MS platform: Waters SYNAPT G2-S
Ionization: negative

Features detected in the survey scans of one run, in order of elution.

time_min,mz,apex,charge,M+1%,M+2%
13.59,149.993,6.8e2,-,-,-
13.59,184.876,6.1e2,-,-,-
13.59,287.608,5.0e2,-,-,-
13.67,246.073,9.6e2,-,-,-
13.67,232.058,7.4e2,-,-,-
13.67,185.883,7.0e2,-,-,-
13.67,359.866,4.9e2,-,-,-
13.67,311.830,4.9e2,-,-,-
13.67,372.895,3.9e2,-,-,-
13.67,410.806,3.7e2,-,-,-
13.67,196.919,3.3e2,-,-,-
13.67,221.875,2.9e2,-,-,-
13.67,281.850,2.0e2,-,-,-
13.72,323.851,8.0e2,-,-,-
13.72,495.733,5.5e2,-,-,-
13.72,225.895,5.4e2,-,-,-
13.72,427.852,5.3e2,-,-,-
13.72,443.824,5.2e2,-,-,-
13.72,537.761,4.9e2,-,-,-
13.72,233.929,4.9e2,-,-,-
13.72,618.771,4.8e2,-,-,-
13.72,422.817,4.3e2,-,-,-
13.72,407.809,4.2e2,-,-,-
13.72,244.882,4.0e2,-,-,-
13.72,644.733,4.0e2,-,-,-
13.72,452.806,4.0e2,-,-,-
13.72,416.842,3.8e2,-,-,-
13.72,215.867,3.4e2,-,-,-
13.72,339.825,3.3e2,-,-,-
13.72,660.705,3.1e2,-,-,-
13.72,475.795,2.8e2,-,-,-
13.72,457.786,1.9e2,-,-,-
13.78,135.902,1.0e3,-,-,-
13.78,161.925,9.0e2,-,-,-
13.78,350.853,8.5e2,-,-,-
13.78,211.906,7.7e2,-,-,-
13.78,278.850,7.6e2,-,-,-
13.78,218.866,7.1e2,-,-,-
13.78,395.774,7.1e2,-,-,-
13.78,463.760,6.2e2,-,-,-
13.78,418.838,6.1e2,-,-,-
13.78,388.797,5.7e2,-,-,-
13.78,342.821,5.7e2,-,-,-
13.78,605.745,5.5e2,-,-,-
13.78,206.971,5.4e2,-,-,-
13.78,166.909,5.4e2,-,-,-
13.78,595.689,4.9e2,-,-,-
13.78,152.923,4.4e2,-,-,-
13.78,560.780,4.0e2,-,-,-
13.78,340.829,4.0e2,-,-,-
13.78,137.899,3.8e2,-,-,-
13.78,776.619,3.4e2,-,-,-
13.78,427.747,3.3e2,-,-,-
13.78,527.806,3.2e2,-,-,-
13.78,576.747,3.1e2,-,-,-
13.78,673.731,2.7e2,-,-,-
13.78,563.717,2.6e2,-,-,-
13.78,642.736,2.3e2,-,-,-
13.78,267.841,2.3e2,-,-,-
13.78,311.847,2.1e2,-,-,-
13.78,673.665,1.9e2,-,-,-
13.86,163.940,1.0e3,-,-,-
13.86,279.855,6.3e2,-,-,-
13.86,391.838,5.1e2,-,-,-
13.86,482.804,4.7e2,1,34,-
13.86,428.788,4.3e2,-,-,-
13.86,346.836,4.1e2,-,-,-
13.86,229.912,3.5e2,-,-,-
13.86,247.891,3.1e2,-,-,-
13.86,312.836,3.0e2,-,-,-
13.86,375.838,2.8e2,-,-,-
13.86,190.872,2.7e2,-,-,-
13.86,423.812,2.6e2,-,-,-
13.86,556.741,2.6e2,-,-,-
13.86,153.920,2.6e2,-,-,-
13.86,511.843,2.3e2,-,-,-
13.86,272.882,2.0e2,-,-,-
13.86,496.771,2.0e2,-,-,-
13.86,406.810,1.3e2,-,-,-
13.92,117.935,7.0e2,-,-,-
13.92,556.804,6.4e2,-,-,-
13.92,237.905,5.8e2,-,-,-
13.92,236.926,5.4e2,-,-,-
13.92,196.914,5.0e2,-,-,-
13.92,478.763,4.8e2,-,-,-
13.92,624.790,3.9e2,-,-,-
13.92,273.886,3.6e2,-,-,-
13.92,290.883,3.4e2,-,-,-
13.92,531.748,3.3e2,-,-,-
13.92,149.928,2.7e2,-,-,-
13.92,650.747,2.7e2,-,-,-
13.92,524.734,2.2e2,-,-,-
13.92,397.816,1.9e2,-,-,-
14.00,196.912,3.2e2,-,-,-
14.00,692.779,2.2e2,-,-,-
14.00,631.701,2.0e2,-,-,-
14.00,507.865,1.9e2,-,-,-
14.00,289.933,1.6e2,-,-,-
14.05,285.907,3.8e2,-,-,-
14.05,486.780,3.5e2,-,-,-
14.05,591.712,3.0e2,-,-,-
14.05,543.779,2.5e2,-,-,-
14.05,396.879,1.8e2,-,-,-
14.05,575.780,1.6e2,-,-,-
14.13,582.763,3.2e2,-,-,-
14.13,495.834,2.4e2,-,-,-
14.13,168.918,1.9e2,-,-,-
14.13,165.902,1.7e2,-,-,-
14.13,426.792,1.6e2,-,-,-
14.13,377.852,1.5e2,-,-,-
14.13,399.850,1.4e2,-,-,-
14.19,162.932,2.6e2,-,-,-
14.19,408.843,2.4e2,-,-,-
14.19,208.932,2.1e2,-,-,-
14.25,330.872,1.5e2,-,-,-
14.25,273.861,1.5e2,-,-,-
14.32,260.860,1.7e2,-,-,-
14.32,268.865,1.7e2,-,-,-
14.32,178.949,1.2e2,-,-,-
14.38,413.824,1.7e2,-,-,-
14.38,303.842,1.5e2,-,-,-
14.46,349.846,2.0e2,-,-,-
14.46,412.970,1.9e2,-,-,-
14.46,230.009,1.8e2,-,-,-
14.46,627.766,1.5e2,-,-,-
14.46,390.884,1.4e2,-,-,-
14.52,248.898,4.0e2,-,-,-
14.52,444.858,1.8e2,-,-,-
14.52,188.009,1.7e2,-,-,-
14.59,501.852,2.6e2,-,-,-
14.59,401.828,2.1e2,-,-,-
14.59,367.857,1.5e2,-,-,-
14.65,398.853,2.7e2,-,-,-
